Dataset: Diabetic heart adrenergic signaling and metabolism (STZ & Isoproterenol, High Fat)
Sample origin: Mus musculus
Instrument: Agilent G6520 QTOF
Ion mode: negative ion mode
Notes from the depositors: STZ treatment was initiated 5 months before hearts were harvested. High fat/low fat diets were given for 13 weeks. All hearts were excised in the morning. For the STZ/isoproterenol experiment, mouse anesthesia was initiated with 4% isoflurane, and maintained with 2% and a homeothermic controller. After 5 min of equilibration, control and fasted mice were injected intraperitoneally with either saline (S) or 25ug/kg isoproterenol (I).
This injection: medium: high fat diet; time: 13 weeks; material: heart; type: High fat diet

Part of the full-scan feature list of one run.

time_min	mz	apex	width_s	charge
9.78	206.006	9.6e2	17	-
9.78	375.922	8.1e2	22	-
9.79	327.918	1.8e3	27	-
9.79	335.932	1.4e3	30	-
9.79	251.028	1.3e3	24	-
9.79	182.920	1.2e3	31	-
9.79	306.852	1.0e3	16	-
9.81	228.928	3.9e3	27	-
9.81	116.965	3.3e3	55	-
9.81	176.980	2.8e3	46	-
9.81	164.976	1.6e3	35	-
9.81	82.026	1.3e3	19	-
9.81	285.097	9.3e2	14	-
9.83	907.517	2.6e3	43	-
9.83	991.935	9.4e2	330	-
9.84	405.148	2.0e3	18	1
9.84	329.923	1.4e3	30	-
9.84	393.890	1.4e3	25	-
9.84	186.037	1.4e3	11	-
9.84	345.882	1.3e3	25	-
9.84	410.815	8.1e2	28	-
9.86	546.273	1.9e3	17	1
9.86	246.975	1.7e3	31	-
9.86	289.930	1.7e3	9	-
9.86	205.009	1.7e3	7	-
9.86	334.891	1.3e3	12	-
9.86	271.974	1.3e3	12	-
9.86	989.510	9.0e2	72	1
9.88	180.924	3.3e3	35	-
9.88	162.957	2.3e3	31	-
9.88	204.966	1.7e3	32	-
9.88	326.105	1.6e3	25	-
9.89	166.007	1.7e3	20	-
9.89	525.295	1.7e3	15	-
9.89	198.960	1.6e3	39	-
9.89	204.910	9.6e2	29	-
9.89	392.851	9.4e2	25	-
9.89	249.035	9.0e2	18	-
9.91	208.018	1.7e3	19	-
9.91	223.963	1.2e3	16	-
